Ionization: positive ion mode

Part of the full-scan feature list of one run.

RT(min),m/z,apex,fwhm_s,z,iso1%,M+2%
13.01,245.886,1.3e1,4,-,-,-
13.01,102.089,5.1e0,6,-,-,-
13.01,111.937,3.0e0,2,-,-,-
13.01,409.378,2.0e0,4,-,-,-
13.02,487.295,5.1e0,5,-,-,-
13.02,474.334,5.1e0,5,-,-,-
13.02,109.963,3.1e0,5,-,-,-
13.03,182.972,3.1e1,5,-,-,-
13.03,243.891,2.6e1,4,-,-,-
13.03,101.012,9.1e0,7,-,-,-
13.03,187.988,6.1e0,4,-,-,-
13.04,115.968,3.3e1,15,-,-,-
13.05,154.972,2.3e1,7,-,-,-
13.05,110.523,5.1e0,14,-,-,-
13.06,188.986,6.1e0,4,-,-,-
13.06,140.999,2.7e1,8,-,-,-
13.06,126.972,6.1e0,3,-,-,-
13.07,125.982,8.1e0,5,-,-,-
13.07,239.889,5.1e0,5,-,-,-
13.07,182.195,4.1e0,2,-,-,-
13.07,103.963,3.0e0,5,-,-,-
13.07,339.294,2.1e0,5,-,-,-
13.08,101.955,4.1e0,3,-,-,-
13.08,469.119,2.0e0,5,-,-,-
13.09,133.940,3.0e0,4,-,-,-
13.10,195.994,8.1e0,7,-,-,-
13.10,313.912,8.1e0,5,-,-,-
13.10,156.013,3.0e0,4,-,-,-
13.11,141.002,3.0e1,4,-,-,-
13.11,243.890,2.7e1,3,-,-,-
13.11,223.994,1.6e1,6,-,-,-
13.11,149.985,4.1e0,5,-,-,-
13.12,158.968,3.3e1,11,-,-,-
13.12,715.194,4.1e0,4,-,-,-
13.12,391.827,3.0e0,4,-,-,-
13.12,117.964,1.2e1,8,-,-,-
13.12,183.970,6.4e0,5,-,-,-
13.12,149.950,4.1e0,5,-,-,-
13.13,141.989,2.9e1,4,-,-,-
13.13,112.963,6.1e0,4,-,-,-
13.13,407.357,3.0e0,3,-,-,-
13.14,165.994,1.7e1,5,-,-,-
13.14,215.894,7.1e0,5,-,-,-
13.14,124.958,6.1e0,4,-,-,-
13.14,102.035,4.2e0,6,-,-,-
13.14,102.010,3.9e0,8,-,-,-
13.15,341.283,8.1e0,4,-,-,-
13.15,109.022,6.1e0,5,-,-,-
13.15,126.978,5.1e0,3,-,-,-
13.15,131.541,4.1e0,4,-,-,-
13.15,586.643,2.0e0,6,-,-,-
13.15,103.961,2.0e0,4,-,-,-
13.16,130.972,1.3e1,6,-,-,-
13.16,108.964,4.1e0,4,-,-,-
13.16,171.994,3.0e0,3,-,-,-
13.17,101.511,1.2e1,7,-,-,-
13.17,114.021,9.1e0,4,-,-,-
13.17,101.969,6.6e0,7,-,-,-
13.17,149.996,6.1e0,4,-,-,-
13.17,491.172,5.1e0,5,-,-,-
13.17,187.971,5.7e0,3,-,-,-
13.19,137.970,1.3e1,12,-,-,-
13.19,163.996,6.1e0,5,-,-,-
13.19,363.817,3.0e0,4,-,-,-
13.20,115.973,2.4e1,6,-,-,-
13.20,102.131,5.1e0,4,-,-,-
13.21,159.971,7.1e0,6,-,-,-
13.21,576.414,4.1e0,5,-,-,-
13.22,101.014,1.1e1,3,-,-,-
13.22,100.962,7.1e0,5,-,-,-
13.23,154.970,1.8e1,7,-,-,-
13.23,291.898,5.1e0,4,-,-,-
13.23,111.570,3.0e0,4,-,-,-
13.23,337.284,2.6e1,9,-,-,-
13.23,113.970,2.4e1,9,-,-,-
13.23,178.998,8.1e0,8,-,-,-
13.23,108.959,4.1e0,3,-,-,-
13.25,541.194,1.0e1,4,-,-,-
13.26,110.022,2.7e1,8,-,-,-
13.26,108.022,4.1e0,9,-,-,-
13.27,112.520,2.7e1,31,-,-,-
13.27,491.277,1.1e1,2,-,-,-
13.28,101.075,1.8e1,12,-,-,-
13.28,241.890,2.9e1,5,-,-,-
13.28,195.993,6.1e0,4,-,-,-
13.28,109.519,3.4e0,4,-,-,-
13.28,140.469,3.0e0,5,-,-,-
13.29,302.991,2.6e1,4,-,-,-
13.29,101.011,8.1e0,6,-,-,-
13.30,505.260,2.4e1,4,-,-,-
13.30,536.195,1.2e1,4,-,-,-
13.30,291.116,5.1e0,4,-,-,-
13.31,243.890,2.7e1,3,-,-,-
13.32,141.962,3.0e1,3,-,-,-
13.32,540.223,1.0e1,5,-,-,-
13.33,270.101,2.3e1,7,-,-,-
13.33,114.015,1.3e1,2,-,-,-
13.34,140.999,3.8e1,23,-,-,-
13.34,101.512,1.3e1,13,-,-,-
13.34,163.999,6.1e0,6,-,-,-
